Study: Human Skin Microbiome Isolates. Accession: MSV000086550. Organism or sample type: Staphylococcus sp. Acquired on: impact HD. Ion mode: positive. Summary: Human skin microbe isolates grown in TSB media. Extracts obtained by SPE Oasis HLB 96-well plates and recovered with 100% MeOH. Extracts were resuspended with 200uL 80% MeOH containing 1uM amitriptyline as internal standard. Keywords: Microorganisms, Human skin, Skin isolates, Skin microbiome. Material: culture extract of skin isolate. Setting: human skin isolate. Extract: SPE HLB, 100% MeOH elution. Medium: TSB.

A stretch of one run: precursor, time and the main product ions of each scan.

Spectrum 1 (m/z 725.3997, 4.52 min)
Ion m/z & rel_int \\
725.397 & 33 \\
716.899 & 16 \\
716.390 & 20 \\
620.308 & 18 \\
575.333 & 13 \\
556.769 & 13 \\
556.265 & 34 \\
541.268 & 25 \\
540.767 & 26 \\
532.258 & 14 \\
484.333 & 16 \\
460.214 & 12 \\
438.195 & 21 \\
437.187 & 73 \\
389.177 & 16 \\
371.254 & 15 \\
370.252 & 68 \\
343.258 & 15 \\
342.257 & 35 \\
297.142 & 16 \\
249.148 & 12 \\
247.094 & 13 \\
240.218 & 49 \\
231.083 & 35 \\
227.108 & 18 \\
226.103 & 100 \\
198.110 & 24 \\
169.078 & 16 \\
141.080 & 28 \\
136.054 & 86 \\
115.062 & 99 \\
102.029 & 41 \\
101.045 & 13 \\
86.069 & 30 \\
84.016 & 16 \\
70.036 & 25 \\

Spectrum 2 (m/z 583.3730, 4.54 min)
Ion m/z & rel_int \\
565.363 & 6 \\
451.291 & 9 \\
437.188 & 22 \\
434.264 & 6 \\
432.248 & 7 \\
384.246 & 8 \\
270.174 & 9 \\
254.146 & 8 \\
253.145 & 38 \\
251.130 & 14 \\
235.134 & 10 \\
234.097 & 10 \\
225.148 & 19 \\
223.132 & 14 \\
211.132 & 14 \\
211.096 & 5 \\
209.116 & 14 \\
197.115 & 6 \\
183.101 & 18 \\
182.099 & 100 \\
181.082 & 5 \\
174.073 & 5 \\
171.098 & 9 \\
169.082 & 9 \\
164.087 & 11 \\
162.072 & 6 \\
159.098 & 5 \\
157.081 & 13 \\
155.065 & 7 \\
147.095 & 9 \\
145.080 & 11 \\
143.064 & 10 \\
136.090 & 16 \\
133.078 & 5 \\
131.062 & 6 \\
119.062 & 7 \\

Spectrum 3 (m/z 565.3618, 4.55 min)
Ion m/z & rel_int \\
565.364 & 11 \\
563.351 & 14 \\
451.292 & 10 \\
432.248 & 11 \\
286.133 & 8 \\
270.173 & 9 \\
260.114 & 9 \\
254.146 & 13 \\
253.144 & 35 \\
251.130 & 19 \\
235.134 & 13 \\
234.099 & 18 \\
225.150 & 25 \\
223.133 & 12 \\
212.134 & 8 \\
211.132 & 20 \\
211.096 & 11 \\
209.115 & 18 \\
199.094 & 8 \\
197.114 & 9 \\
188.088 & 9 \\
183.100 & 24 \\
182.100 & 100 \\
181.082 & 9 \\
171.098 & 15 \\
164.088 & 12 \\
157.081 & 22 \\
155.064 & 15 \\
147.095 & 10 \\
145.080 & 14 \\
143.064 & 17 \\
136.090 & 18 \\
133.078 & 14 \\
131.064 & 12 \\
121.042 & 8 \\
119.062 & 13 \\

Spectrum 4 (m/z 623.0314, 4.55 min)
Ion m/z & rel_int \\
623.032 & 99 \\
558.015 & 33 \\
541.006 & 10 \\
540.004 & 100 \\
478.984 & 4 \\
477.986 & 38 \\
475.990 & 23 \\
457.978 & 7 \\
455.983 & 20 \\
415.967 & 14 \\
413.972 & 12 \\
395.959 & 5 \\
393.964 & 24 \\
373.957 & 5 \\
353.944 & 4 \\
351.953 & 9 \\
333.941 & 5 \\
331.945 & 14 \\
329.951 & 5 \\
291.928 & 4 \\
290.916 & 5 \\
289.931 & 8 \\
287.937 & 4 \\
274.921 & 4 \\
269.924 & 4 \\
125.969 & 4 \\

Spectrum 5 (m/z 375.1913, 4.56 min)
Ion m/z & rel_int \\
375.191 & 100 \\
360.190 & 5 \\
359.191 & 21 \\
358.188 & 99 \\
345.164 & 3 \\
344.167 & 15 \\
343.164 & 62 \\
319.126 & 11 \\
302.123 & 7 \\
287.098 & 3 \\
211.063 & 18 \\
195.067 & 4 \\
179.034 & 9 \\
154.996 & 5 \\

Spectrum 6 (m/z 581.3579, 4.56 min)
Ion m/z & rel_int \\
449.276 & 6 \\
432.247 & 15 \\
286.132 & 7 \\
269.141 & 5 \\
268.156 & 6 \\
253.144 & 14 \\
252.132 & 7 \\
251.130 & 33 \\
234.098 & 9 \\
233.118 & 7 \\
225.149 & 11 \\
224.135 & 7 \\
223.132 & 29 \\
211.131 & 8 \\
209.116 & 19 \\
209.081 & 5 \\
199.131 & 5 \\
197.115 & 6 \\
195.098 & 6 \\
183.101 & 19 \\
182.099 & 100 \\
181.083 & 7 \\
171.097 & 11 \\
169.082 & 7 \\
164.088 & 10 \\
162.072 & 8 \\
159.098 & 6 \\
157.081 & 15 \\
155.065 & 6 \\
147.096 & 6 \\
145.080 & 12 \\
143.064 & 11 \\
136.090 & 15 \\
131.062 & 7 \\
119.062 & 9 \\
105.044 & 5 \\

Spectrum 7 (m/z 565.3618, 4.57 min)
Ion m/z & rel_int \\
563.354 & 21 \\
449.275 & 12 \\
432.246 & 19 \\
286.133 & 11 \\
260.112 & 14 \\
253.145 & 21 \\
252.130 & 10 \\
251.129 & 50 \\
240.126 & 10 \\
234.099 & 19 \\
233.118 & 9 \\
223.133 & 22 \\
214.105 & 11 \\
209.115 & 22 \\
207.102 & 11 \\
197.113 & 12 \\
195.102 & 9 \\
183.101 & 23 \\
182.099 & 100 \\
181.083 & 15 \\
174.072 & 11 \\
171.097 & 13 \\
169.082 & 13 \\
164.086 & 13 \\
162.074 & 10 \\
159.097 & 11 \\
159.060 & 10 \\
157.081 & 17 \\
155.065 & 17 \\
145.079 & 14 \\
143.064 & 20 \\
136.090 & 23 \\
131.064 & 15 \\
129.080 & 10 \\
119.061 & 11 \\
70.036 & 13 \\

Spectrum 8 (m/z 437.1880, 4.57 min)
Ion m/z & rel_int \\
437.188 & 31 \\
416.186 & 11 \\
415.183 & 33 \\
399.180 & 4 \\
398.177 & 23 \\
397.174 & 100 \\
375.193 & 6 \\
110.046 & 4 \\

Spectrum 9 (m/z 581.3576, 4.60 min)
Ion m/z & rel_int \\
486.301 & 10 \\
485.299 & 30 \\
384.245 & 6 \\
375.190 & 6 \\
286.130 & 6 \\
263.124 & 8 \\
253.144 & 26 \\
251.129 & 14 \\
235.136 & 8 \\
234.098 & 14 \\
226.142 & 7 \\
225.150 & 17 \\
223.133 & 15 \\
211.133 & 9 \\
209.115 & 14 \\
209.081 & 6 \\
195.098 & 7 \\
183.101 & 15 \\
182.100 & 100 \\
171.098 & 8 \\
169.082 & 8 \\
164.088 & 13 \\
162.073 & 7 \\
159.097 & 7 \\
157.080 & 11 \\
155.063 & 5 \\
147.096 & 6 \\
145.081 & 13 \\
143.065 & 10 \\
136.090 & 16 \\
133.079 & 6 \\
129.079 & 6 \\
119.061 & 9 \\
110.046 & 7 \\
108.056 & 8 \\
70.036 & 7 \\

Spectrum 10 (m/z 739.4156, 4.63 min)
Ion m/z & rel_int \\
739.412 & 30 \\
730.915 & 12 \\
730.415 & 10 \\
725.921 & 13 \\
725.416 & 14 \\
717.400 & 8 \\
645.009 & 10 \\
644.011 & 26 \\
637.341 & 14 \\
620.299 & 10 \\
574.831 & 13 \\
555.783 & 9 \\
555.286 & 16 \\
554.786 & 27 \\
546.277 & 9 \\
484.336 & 10 \\
389.176 & 24 \\
371.256 & 21 \\
370.250 & 64 \\
342.255 & 31 \\
330.159 & 11 \\
299.249 & 14 \\
249.147 & 12 \\
247.092 & 7 \\
241.222 & 8 \\
240.217 & 28 \\
231.084 & 24 \\
227.104 & 19 \\
226.104 & 100 \\
203.086 & 11 \\
198.108 & 26 \\
136.054 & 34 \\
115.062 & 61 \\
102.030 & 32 \\
86.069 & 14 \\
70.036 & 12 \\

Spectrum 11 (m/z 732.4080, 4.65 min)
Ion m/z & rel_int \\
732.406 & 45 \\
724.396 & 11 \\
723.902 & 17 \\
723.401 & 17 \\
718.914 & 9 \\
676.889 & 9 \\
637.336 & 9 \\
620.310 & 13 \\
581.841 & 13 \\
579.279 & 10 \\
541.271 & 22 \\
540.769 & 33 \\
498.351 & 12 \\
389.176 & 17 \\
385.270 & 16 \\
384.267 & 69 \\
366.256 & 11 \\
357.274 & 9 \\
356.271 & 34 \\
302.125 & 13 \\
297.144 & 12 \\
254.235 & 31 \\
249.146 & 19 \\
247.095 & 9 \\
231.083 & 17 \\
227.107 & 12 \\
226.103 & 100 \\
198.107 & 22 \\
169.078 & 10 \\
141.081 & 11 \\
136.054 & 78 \\
115.062 & 79 \\
102.030 & 39 \\
86.069 & 11 \\
84.018 & 12 \\
70.036 & 18 \\

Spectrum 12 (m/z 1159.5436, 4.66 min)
Ion m/z & rel_int \\
1063.573 & 4 \\
1062.570 & 9 \\
1061.567 & 14 \\
698.221 & 3 \\
697.222 & 8 \\
618.259 & 5 \\
617.252 & 11 \\
601.251 & 7 \\
600.248 & 33 \\
599.244 & 100 \\
581.229 & 5 \\
555.249 & 3 \\
537.241 & 7 \\
502.270 & 12 \\
501.265 & 44 \\
485.295 & 4 \\
484.259 & 3 \\
483.250 & 7 \\

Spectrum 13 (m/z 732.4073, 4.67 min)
Ion m/z & rel_int \\
732.407 & 39 \\
724.399 & 10 \\
723.902 & 16 \\
723.402 & 11 \\
637.338 & 11 \\
620.309 & 11 \\
581.841 & 11 \\
579.275 & 10 \\
541.271 & 19 \\
540.768 & 22 \\
532.262 & 9 \\
498.350 & 10 \\
389.176 & 15 \\
385.270 & 10 \\
384.268 & 53 \\
366.257 & 10 \\
357.276 & 8 \\
356.271 & 26 \\
302.125 & 12 \\
297.144 & 13 \\
254.234 & 32 \\
249.146 & 15 \\
231.083 & 19 \\
227.106 & 13 \\
226.104 & 100 \\
203.086 & 9 \\
198.107 & 19 \\
169.078 & 10 \\
141.081 & 10 \\
136.054 & 76 \\
115.062 & 77 \\
102.030 & 37 \\
101.046 & 9 \\
86.069 & 15 \\
84.017 & 14 \\
70.036 & 19 \\

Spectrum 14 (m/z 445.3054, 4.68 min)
Ion m/z & rel_int \\
445.304 & 64 \\
249.151 & 23 \\
247.132 & 18 \\
237.148 & 22 \\
235.134 & 25 \\
225.150 & 20 \\
223.131 & 27 \\
221.118 & 25 \\
211.131 & 30 \\
209.115 & 36 \\
207.100 & 19 \\
199.131 & 34 \\
197.114 & 54 \\
195.100 & 42 \\
193.083 & 20 \\
185.115 & 47 \\
183.099 & 63 \\
181.082 & 23 \\
173.114 & 26 \\
171.098 & 67 \\
169.081 & 48 \\
159.098 & 45 \\
157.081 & 35 \\
155.066 & 21 \\
147.097 & 25 \\
145.081 & 100 \\
143.066 & 32 \\
133.078 & 63 \\
131.062 & 66 \\
119.062 & 44 \\
117.046 & 18 \\
109.076 & 21 \\
107.060 & 24 \\
105.046 & 49 \\
95.060 & 25 \\
93.044 & 22 \\

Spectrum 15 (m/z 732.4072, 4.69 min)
Ion m/z & rel_int \\
732.407 & 36 \\
724.399 & 10 \\
723.899 & 12 \\
723.399 & 11 \\
620.310 & 11 \\
582.341 & 10 \\
573.328 & 8 \\
541.270 & 13 \\
540.769 & 17 \\
532.261 & 9 \\
523.255 & 8 \\
498.351 & 13 \\
389.175 & 20 \\
385.271 & 10 \\
384.267 & 51 \\
366.257 & 8 \\
356.271 & 30 \\
302.123 & 14 \\
297.145 & 9 \\
254.235 & 35 \\
249.146 & 19 \\
247.094 & 10 \\
231.083 & 23 \\
227.106 & 12 \\
226.104 & 100 \\
203.086 & 10 \\
198.107 & 23 \\
169.079 & 12 \\
141.081 & 12 \\
136.053 & 79 \\
115.062 & 91 \\
102.029 & 42 \\
101.045 & 11 \\
86.069 & 15 \\
84.017 & 13 \\
70.036 & 20 \\

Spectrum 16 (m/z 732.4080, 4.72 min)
Ion m/z & rel_int \\
732.407 & 22 \\
724.398 & 8 \\
723.898 & 9 \\
723.395 & 9 \\
676.892 & 8 \\
644.011 & 15 \\
622.025 & 13 \\
620.311 & 16 \\
541.273 & 10 \\
540.770 & 13 \\
532.258 & 7 \\
498.345 & 11 \\
389.173 & 13 \\
385.270 & 12 \\
384.266 & 41 \\
357.274 & 10 \\
356.271 & 30 \\
302.121 & 9 \\
297.144 & 12 \\
254.234 & 28 \\
249.147 & 17 \\
247.093 & 8 \\
231.083 & 24 \\
227.104 & 13 \\
226.104 & 100 \\
203.086 & 8 \\
198.106 & 25 \\
169.077 & 17 \\
141.080 & 12 \\
136.054 & 89 \\
115.063 & 89 \\
102.029 & 39 \\
101.045 & 10 \\
86.069 & 19 \\
84.017 & 14 \\
70.036 & 20 \\

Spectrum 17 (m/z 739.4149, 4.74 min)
Ion m/z & rel_int \\
739.416 & 46 \\
730.902 & 13 \\
730.402 & 13 \\
725.924 & 15 \\
721.901 & 10 \\
683.892 & 9 \\
644.007 & 26 \\
637.335 & 10 \\
620.308 & 12 \\
548.281 & 15 \\
547.778 & 14 \\
541.268 & 14 \\
540.767 & 18 \\
498.351 & 9 \\
412.216 & 8 \\
399.288 & 18 \\
398.284 & 30 \\
389.178 & 18 \\
384.268 & 26 \\
380.277 & 9 \\
370.287 & 31 \\
356.270 & 18 \\
268.251 & 31 \\
264.123 & 11 \\
263.128 & 10 \\
254.236 & 13 \\
231.082 & 18 \\
227.107 & 17 \\
226.104 & 100 \\
198.106 & 17 \\
137.055 & 11 \\
136.054 & 69 \\
115.062 & 79 \\
102.030 & 46 \\
86.069 & 14 \\
70.036 & 24 \\

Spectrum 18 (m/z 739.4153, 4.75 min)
Ion m/z & rel_int \\
739.415 & 34 \\
731.410 & 11 \\
730.906 & 18 \\
730.409 & 13 \\
683.893 & 7 \\
637.333 & 8 \\
620.305 & 11 \\
588.849 & 7 \\
541.272 & 13 \\
540.768 & 21 \\
523.251 & 7 \\
512.369 & 8 \\
399.287 & 12 \\
398.285 & 41 \\
389.175 & 15 \\
384.267 & 12 \\
380.273 & 8 \\
370.288 & 21 \\
302.124 & 8 \\
268.251 & 23 \\
254.236 & 7 \\
249.147 & 14 \\
247.093 & 8 \\
231.082 & 16 \\
227.105 & 12 \\
226.104 & 100 \\
203.086 & 8 \\
198.107 & 17 \\
141.079 & 8 \\
136.053 & 63 \\
115.062 & 72 \\
102.029 & 32 \\
101.045 & 7 \\
86.069 & 14 \\
84.017 & 11 \\
70.036 & 15 \\

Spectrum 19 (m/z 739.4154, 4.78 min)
Ion m/z & rel_int \\
739.415 & 37 \\
731.407 & 12 \\
730.906 & 13 \\
730.408 & 11 \\
637.333 & 8 \\
620.308 & 11 \\
588.846 & 9 \\
579.276 & 10 \\
541.272 & 16 \\
540.769 & 21 \\
523.253 & 8 \\
512.365 & 12 \\
399.288 & 14 \\
398.283 & 50 \\
389.176 & 17 \\
380.273 & 9 \\
371.289 & 8 \\
370.287 & 30 \\
302.124 & 12 \\
297.144 & 13 \\
268.251 & 31 \\
249.146 & 16 \\
247.093 & 10 \\
231.083 & 19 \\
227.107 & 13 \\
226.103 & 100 \\
198.107 & 19 \\
169.078 & 10 \\
141.081 & 12 \\
136.054 & 78 \\
115.062 & 77 \\
102.030 & 45 \\
101.045 & 13 \\
86.069 & 18 \\
84.017 & 13 \\
70.036 & 20 \\

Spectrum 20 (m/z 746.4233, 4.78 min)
Ion m/z & rel_int \\
746.420 & 27 \\
738.418 & 8 \\
737.918 & 10 \\
737.415 & 9 \\
732.923 & 10 \\
732.424 & 13 \\
697.385 & 7 \\
696.885 & 7 \\
637.332 & 8 \\
620.307 & 9 \\
582.342 & 8 \\
581.839 & 8 \\
555.286 & 20 \\
554.783 & 30 \\
546.276 & 6 \\
498.349 & 8 \\
389.176 & 18 \\
385.271 & 11 \\
384.267 & 41 \\
366.256 & 6 \\
356.271 & 20 \\
330.156 & 7 \\
264.122 & 5 \\
254.235 & 27 \\
249.146 & 6 \\
237.207 & 6 \\
231.083 & 17 \\
227.105 & 8 \\
226.104 & 100 \\
198.107 & 22 \\
169.114 & 6 \\
136.054 & 31 \\
115.063 & 55 \\
102.030 & 28 \\
86.069 & 6 \\
70.036 & 11 \\

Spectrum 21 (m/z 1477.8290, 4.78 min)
Ion m/z & rel_int \\
1477.828 & 100 \\
1463.797 & 1 \\
1462.819 & 1 \\
1461.795 & 2 \\
1460.821 & 4 \\
1459.811 & 2 \\
1450.848 & 1 \\
1449.837 & 1 \\
1443.801 & 1 \\
1442.823 & 1 \\
1433.832 & 1 \\
1408.783 & 1 \\
1082.540 & 1 \\
1081.551 & 3 \\
1080.548 & 5 \\
1063.519 & 1 \\
994.509 & 1 \\
980.480 & 1 \\
968.463 & 1 \\
967.468 & 7 \\
966.462 & 11 \\
950.448 & 1 \\
949.445 & 2 \\
948.454 & 1 \\
939.467 & 1 \\
938.487 & 1 \\
855.420 & 1 \\
766.392 & 1 \\
765.904 & 1 \\
758.883 & 1 \\
758.387 & 1 \\
599.240 & 1 \\
583.274 & 1 \\
503.264 & 1 \\
389.175 & 1 \\
226.108 & 1 \\

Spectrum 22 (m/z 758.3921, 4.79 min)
Ion m/z & rel_int \\
758.393 & 100 \\
749.889 & 14 \\
749.392 & 9 \\
748.909 & 13 \\
748.409 & 12 \\
743.415 & 6 \\
740.400 & 6 \\
737.377 & 11 \\
736.872 & 21 \\
736.378 & 13 \\
630.294 & 5 \\
566.777 & 7 \\
566.281 & 19 \\
565.778 & 20 \\
560.253 & 5 \\
559.745 & 6 \\
557.763 & 13 \\
557.266 & 22 \\
538.232 & 6 \\
537.730 & 8 \\
520.330 & 13 \\
389.167 & 7 \\
384.266 & 20 \\
356.268 & 17 \\
254.236 & 18 \\
249.146 & 9 \\
237.205 & 5 \\
227.106 & 6 \\
226.104 & 34 \\
198.108 & 12 \\
136.054 & 22 \\
115.062 & 37 \\
102.030 & 35 \\
86.069 & 5 \\
84.017 & 18 \\
70.036 & 8 \\

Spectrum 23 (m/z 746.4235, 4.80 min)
Ion m/z & rel_int \\
746.422 & 31 \\
738.417 & 6 \\
737.916 & 12 \\
737.416 & 8 \\
732.924 & 10 \\
732.427 & 7 \\
723.914 & 6 \\
696.887 & 8 \\
637.338 & 11 \\
620.307 & 10 \\
582.344 & 8 \\
581.840 & 10 \\
555.284 & 15 \\
554.786 & 29 \\
389.176 & 24 \\
385.271 & 10 \\
384.266 & 42 \\
366.258 & 8 \\
357.275 & 6 \\
356.271 & 25 \\
330.155 & 7 \\
254.234 & 25 \\
249.148 & 12 \\
247.094 & 8 \\
237.207 & 6 \\
231.083 & 17 \\
227.107 & 16 \\
226.103 & 100 \\
198.106 & 26 \\
169.115 & 8 \\
136.053 & 39 \\
115.063 & 67 \\
102.030 & 35 \\
86.070 & 13 \\
84.017 & 10 \\
70.037 & 14 \\

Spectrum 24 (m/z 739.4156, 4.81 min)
Ion m/z & rel_int \\
739.411 & 31 \\
737.508 & 10 \\
731.407 & 9 \\
730.916 & 12 \\
730.404 & 9 \\
683.896 & 8 \\
644.013 & 11 \\
638.332 & 9 \\
620.307 & 12 \\
589.349 & 11 \\
579.276 & 15 \\
541.269 & 14 \\
540.768 & 21 \\
523.250 & 9 \\
512.370 & 11 \\
399.288 & 16 \\
398.284 & 52 \\
389.176 & 12 \\
380.273 & 11 \\
370.285 & 27 \\
302.124 & 9 \\
297.145 & 14 \\
268.252 & 30 \\
249.147 & 19 \\
247.095 & 8 \\
231.083 & 18 \\
227.107 & 9 \\
226.103 & 100 \\
198.106 & 17 \\
141.079 & 8 \\
136.054 & 71 \\
115.063 & 80 \\
102.029 & 27 \\
86.069 & 16 \\
84.018 & 9 \\
70.036 & 16 \\

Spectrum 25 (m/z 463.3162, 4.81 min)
Ion m/z & rel_int \\
463.316 & 27 \\
265.181 & 20 \\
249.152 & 22 \\
239.166 & 22 \\
225.148 & 27 \\
223.131 & 31 \\
213.148 & 26 \\
211.131 & 49 \\
209.116 & 36 \\
199.131 & 33 \\
197.116 & 53 \\
195.099 & 31 \\
185.114 & 54 \\
183.099 & 56 \\
181.083 & 24 \\
173.113 & 32 \\
171.097 & 58 \\
169.082 & 47 \\
161.112 & 27 \\
159.096 & 66 \\
157.081 & 80 \\
155.065 & 36 \\
147.096 & 45 \\
145.080 & 100 \\
143.064 & 62 \\
133.079 & 58 \\
131.063 & 65 \\
129.047 & 36 \\
121.077 & 29 \\
119.062 & 62 \\
117.046 & 21 \\
107.061 & 46 \\
105.045 & 67 \\
95.060 & 22 \\
93.044 & 43 \\
91.028 & 31 \\

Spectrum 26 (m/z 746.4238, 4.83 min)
Ion m/z & rel_int \\
746.422 & 24 \\
738.416 & 10 \\
732.925 & 12 \\
688.377 & 7 \\
621.310 & 7 \\
620.312 & 9 \\
599.242 & 14 \\
581.836 & 10 \\
555.285 & 9 \\
554.787 & 19 \\
548.280 & 8 \\
547.777 & 11 \\
502.270 & 7 \\
398.283 & 20 \\
389.173 & 25 \\
385.271 & 10 \\
384.266 & 33 \\
370.286 & 13 \\
366.255 & 7 \\
357.274 & 10 \\
356.273 & 20 \\
268.253 & 12 \\
254.234 & 27 \\
247.093 & 8 \\
231.081 & 28 \\
227.108 & 17 \\
226.104 & 100 \\
198.108 & 22 \\
183.094 & 10 \\
136.053 & 44 \\
129.079 & 7 \\
115.063 & 59 \\
102.030 & 40 \\
86.069 & 17 \\
84.017 & 10 \\
70.036 & 21 \\

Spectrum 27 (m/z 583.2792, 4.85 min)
Ion m/z & rel_int \\
558.018 & 9 \\
487.309 & 4 \\
486.303 & 36 \\
485.298 & 100 \\
484.290 & 6 \\
483.280 & 14 \\
441.310 & 10 \\
423.295 & 5 \\
371.229 & 4 \\
197.111 & 3 \\
169.117 & 4 \\
129.080 & 4 \\
110.047 & 5 \\

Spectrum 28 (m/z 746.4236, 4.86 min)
Ion m/z & rel_int \\
746.421 & 18 \\
738.425 & 10 \\
737.917 & 8 \\
732.925 & 9 \\
728.913 & 6 \\
688.394 & 6 \\
637.331 & 8 \\
620.306 & 6 \\
599.242 & 9 \\
555.274 & 7 \\
548.270 & 8 \\
547.775 & 13 \\
512.366 & 7 \\
502.259 & 8 \\
412.216 & 7 \\
398.284 & 20 \\
389.181 & 8 \\
384.269 & 19 \\
370.290 & 14 \\
356.275 & 10 \\
268.250 & 13 \\
254.235 & 7 \\
249.142 & 8 \\
237.208 & 9 \\
231.081 & 14 \\
227.107 & 7 \\
226.103 & 100 \\
203.087 & 7 \\
198.107 & 24 \\
169.115 & 10 \\
136.053 & 30 \\
115.062 & 56 \\
102.029 & 23 \\
86.070 & 15 \\
84.017 & 10 \\
70.036 & 27 \\

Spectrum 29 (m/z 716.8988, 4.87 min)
Ion m/z & rel_int \\
546.224 & 11 \\
528.219 & 9 \\
518.222 & 8 \\
434.140 & 11 \\
433.134 & 36 \\
422.270 & 9 \\
416.123 & 8 \\
415.120 & 21 \\
387.184 & 9 \\
386.200 & 7 \\
369.135 & 10 \\
318.099 & 26 \\
300.148 & 10 \\
286.127 & 28 \\
284.149 & 11 \\
275.193 & 12 \\
272.147 & 11 \\
258.094 & 9 \\
248.064 & 10 \\
247.060 & 91 \\
229.102 & 26 \\
229.049 & 13 \\
228.160 & 10 \\
226.104 & 14 \\
219.066 & 22 \\
201.106 & 30 \\
199.163 & 18 \\
189.070 & 8 \\
187.125 & 9 \\
176.018 & 100 \\
173.110 & 9 \\
171.056 & 9 \\
159.069 & 10 \\
148.021 & 16 \\
129.080 & 29 \\
86.069 & 42 \\

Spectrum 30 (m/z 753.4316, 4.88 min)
Ion m/z & rel_int \\
753.432 & 27 \\
745.424 & 7 \\
744.923 & 11 \\
744.428 & 10 \\
739.935 & 10 \\
739.432 & 11 \\
695.388 & 7 \\
637.335 & 8 \\
620.308 & 11 \\
589.349 & 7 \\
588.848 & 7 \\
555.786 & 10 \\
555.285 & 22 \\
554.785 & 31 \\
546.273 & 7 \\
399.286 & 13 \\
398.283 & 48 \\
389.175 & 22 \\
380.274 & 8 \\
371.292 & 7 \\
370.288 & 25 \\
330.155 & 8 \\
268.252 & 26 \\
249.146 & 9 \\
247.094 & 7 \\
231.083 & 22 \\
227.107 & 11 \\
226.104 & 100 \\
198.107 & 24 \\
169.115 & 7 \\
136.054 & 35 \\
115.062 & 57 \\
102.030 & 32 \\
86.070 & 11 \\
84.017 & 8 \\
70.036 & 17 \\

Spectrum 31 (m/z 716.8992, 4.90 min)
Ion m/z & rel_int \\
546.226 & 9 \\
482.225 & 8 \\
434.138 & 14 \\
433.133 & 47 \\
422.266 & 11 \\
415.123 & 12 \\
385.208 & 11 \\
369.132 & 11 \\
342.192 & 9 \\
318.099 & 39 \\
300.143 & 15 \\
286.127 & 16 \\
285.152 & 8 \\
284.149 & 12 \\
258.096 & 19 \\
248.066 & 8 \\
247.061 & 100 \\
243.135 & 7 \\
230.105 & 7 \\
229.103 & 21 \\
226.103 & 15 \\
219.063 & 15 \\
201.106 & 62 \\
199.163 & 14 \\
187.124 & 7 \\
176.017 & 70 \\
173.110 & 7 \\
161.069 & 6 \\
159.072 & 12 \\
148.022 & 11 \\
143.059 & 11 \\
136.053 & 7 \\
129.080 & 36 \\
127.064 & 6 \\
86.069 & 43 \\
84.016 & 7 \\

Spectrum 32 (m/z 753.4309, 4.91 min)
Ion m/z & rel_int \\
753.430 & 27 \\
745.426 & 6 \\
744.930 & 11 \\
744.422 & 8 \\
739.436 & 8 \\
704.398 & 8 \\
703.895 & 7 \\
637.330 & 9 \\
620.307 & 12 \\
607.305 & 7 \\
588.848 & 7 \\
555.788 & 7 \\
555.286 & 27 \\
554.785 & 26 \\
512.367 & 8 \\
399.285 & 11 \\
398.283 & 42 \\
389.176 & 16 \\
380.274 & 9 \\
371.291 & 7 \\
370.287 & 26 \\
330.157 & 7 \\
268.251 & 26 \\
249.145 & 7 \\
231.082 & 19 \\
227.107 & 11 \\
226.103 & 100 \\
203.087 & 6 \\
198.106 & 22 \\
169.115 & 7 \\
136.054 & 37 \\
115.062 & 60 \\
102.029 & 28 \\
86.069 & 10 \\
84.016 & 13 \\
70.036 & 17 \\

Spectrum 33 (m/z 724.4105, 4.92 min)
Ion m/z & rel_int \\
724.410 & 20 \\
715.899 & 13 \\
710.910 & 8 \\
690.317 & 8 \\
637.335 & 11 \\
620.306 & 10 \\
573.849 & 9 \\
541.272 & 13 \\
540.767 & 24 \\
532.260 & 9 \\
482.354 & 14 \\
389.175 & 14 \\
369.278 & 12 \\
368.271 & 67 \\
340.273 & 12 \\
302.121 & 11 \\
297.145 & 12 \\
249.145 & 19 \\
247.097 & 10 \\
247.060 & 22 \\
244.118 & 11 \\
231.083 & 23 \\
227.102 & 13 \\
226.103 & 100 \\
201.108 & 10 \\
199.112 & 8 \\
198.108 & 12 \\
176.018 & 16 \\
141.081 & 11 \\
137.055 & 12 \\
136.054 & 78 \\
115.062 & 91 \\
102.029 & 39 \\
101.045 & 13 \\
86.070 & 24 \\
70.036 & 21 \\

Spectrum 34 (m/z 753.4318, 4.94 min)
Ion m/z & rel_int \\
753.431 & 21 \\
744.922 & 13 \\
740.450 & 8 \\
739.938 & 9 \\
739.429 & 11 \\
704.398 & 12 \\
637.338 & 10 \\
620.309 & 13 \\
588.849 & 9 \\
580.335 & 9 \\
555.282 & 14 \\
554.782 & 14 \\
541.275 & 8 \\
513.360 & 8 \\
399.289 & 9 \\
398.284 & 34 \\
390.177 & 11 \\
389.173 & 13 \\
370.287 & 33 \\
360.185 & 13 \\
323.065 & 10 \\
269.255 & 8 \\
268.252 & 31 \\
264.125 & 9 \\
249.145 & 17 \\
247.095 & 12 \\
231.083 & 20 \\
227.106 & 25 \\
226.103 & 100 \\
198.106 & 21 \\
136.053 & 44 \\
115.063 & 62 \\
102.029 & 25 \\
86.070 & 24 \\
84.016 & 11 \\
70.035 & 16 \\

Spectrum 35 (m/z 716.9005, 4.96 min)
Ion m/z & rel_int \\
587.301 & 7 \\
546.222 & 13 \\
494.270 & 7 \\
434.135 & 12 \\
433.134 & 45 \\
415.123 & 12 \\
385.199 & 12 \\
369.135 & 14 \\
351.122 & 9 \\
342.194 & 7 \\
318.101 & 41 \\
300.146 & 14 \\
298.125 & 7 \\
290.105 & 9 \\
286.128 & 23 \\
284.149 & 21 \\
275.192 & 10 \\
272.149 & 8 \\
258.096 & 17 \\
248.063 & 12 \\
247.061 & 100 \\
243.131 & 11 \\
229.103 & 18 \\
229.049 & 10 \\
228.152 & 7 \\
226.102 & 12 \\
219.064 & 23 \\
201.106 & 48 \\
199.163 & 10 \\
187.128 & 12 \\
176.018 & 77 \\
130.084 & 8 \\
129.080 & 18 \\
120.059 & 7 \\
86.069 & 34 \\
84.054 & 9 \\

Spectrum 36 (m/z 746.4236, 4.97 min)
Ion m/z & rel_int \\
746.425 & 37 \\
743.378 & 14 \\
738.419 & 9 \\
732.925 & 9 \\
732.428 & 11 \\
723.424 & 9 \\
689.442 & 11 \\
596.354 & 9 \\
595.864 & 9 \\
579.278 & 10 \\
541.273 & 17 \\
540.769 & 19 \\
526.383 & 9 \\
460.218 & 11 \\
412.301 & 49 \\
390.172 & 10 \\
389.178 & 17 \\
384.302 & 29 \\
292.119 & 10 \\
282.266 & 30 \\
249.147 & 16 \\
231.083 & 20 \\
227.107 & 15 \\
226.103 & 100 \\
198.107 & 25 \\
173.072 & 9 \\
169.079 & 9 \\
141.080 & 11 \\
137.058 & 12 \\
136.054 & 70 \\
119.026 & 10 \\
115.063 & 90 \\
102.029 & 44 \\
86.070 & 14 \\
84.018 & 18 \\
70.036 & 21 \\

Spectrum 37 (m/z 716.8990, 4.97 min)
Ion m/z & rel_int \\
546.221 & 10 \\
512.276 & 9 \\
482.215 & 9 \\
434.137 & 12 \\
433.130 & 33 \\
432.768 & 9 \\
422.268 & 10 \\
415.124 & 19 \\
385.197 & 10 \\
369.134 & 13 \\
342.199 & 10 \\
319.105 & 13 \\
318.100 & 42 \\
300.145 & 16 \\
290.106 & 14 \\
286.127 & 19 \\
284.149 & 12 \\
276.155 & 9 \\
258.093 & 16 \\
248.065 & 13 \\
247.060 & 100 \\
229.102 & 28 \\
229.049 & 14 \\
226.104 & 18 \\
219.065 & 39 \\
201.106 & 54 \\
199.163 & 13 \\
189.068 & 9 \\
187.125 & 9 \\
176.019 & 91 \\
159.072 & 8 \\
148.021 & 11 \\
143.061 & 8 \\
129.080 & 23 \\
86.069 & 41 \\
84.016 & 10 \\

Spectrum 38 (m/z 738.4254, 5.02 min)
Ion m/z & rel_int \\
738.418 & 14 \\
729.913 & 13 \\
724.424 & 8 \\
720.394 & 6 \\
689.896 & 5 \\
645.023 & 6 \\
644.009 & 77 \\
637.339 & 11 \\
621.313 & 8 \\
620.306 & 7 \\
573.846 & 11 \\
555.286 & 9 \\
554.787 & 25 \\
540.783 & 6 \\
482.348 & 9 \\
412.218 & 7 \\
389.177 & 20 \\
369.276 & 15 \\
368.270 & 39 \\
325.173 & 7 \\
264.121 & 11 \\
263.131 & 10 \\
249.142 & 13 \\
244.116 & 10 \\
231.082 & 16 \\
227.106 & 13 \\
226.103 & 100 \\
201.109 & 13 \\
198.107 & 20 \\
169.113 & 8 \\
136.054 & 38 \\
115.063 & 57 \\
102.029 & 35 \\
86.070 & 11 \\
84.016 & 13 \\
70.037 & 23 \\

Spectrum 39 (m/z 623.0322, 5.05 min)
Ion m/z & rel_int \\
623.032 & 89 \\
558.015 & 34 \\
541.006 & 9 \\
540.004 & 100 \\
478.986 & 4 \\
477.986 & 42 \\
475.990 & 26 \\
457.979 & 7 \\
455.983 & 22 \\
415.966 & 15 \\
413.971 & 17 \\
395.959 & 5 \\
393.964 & 27 \\
373.958 & 5 \\
353.947 & 6 \\
351.952 & 10 \\
333.941 & 5 \\
331.945 & 14 \\
329.949 & 4 \\
309.943 & 4 \\
291.927 & 5 \\
290.915 & 6 \\
289.932 & 8 \\
287.936 & 5 \\
274.920 & 4 \\
269.924 & 4 \\
245.923 & 3 \\
125.968 & 4 \\

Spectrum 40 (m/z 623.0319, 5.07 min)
Ion m/z & rel_int \\
623.031 & 98 \\
559.016 & 4 \\
558.015 & 33 \\
541.008 & 10 \\
540.004 & 100 \\
478.982 & 4 \\
477.985 & 40 \\
475.990 & 24 \\
457.979 & 6 \\
455.982 & 22 \\
415.967 & 15 \\
413.972 & 17 \\
395.960 & 4 \\
393.964 & 28 \\
391.966 & 4 \\
373.957 & 5 \\
353.948 & 5 \\
352.937 & 4 \\
351.952 & 9 \\
333.939 & 4 \\
331.944 & 14 \\
329.948 & 4 \\
311.937 & 4 \\
309.942 & 4 \\
291.928 & 5 \\
290.915 & 5 \\
289.932 & 9 \\
287.935 & 6 \\
269.924 & 5 \\
247.919 & 4 \\
245.923 & 4 \\
125.968 & 5 \\
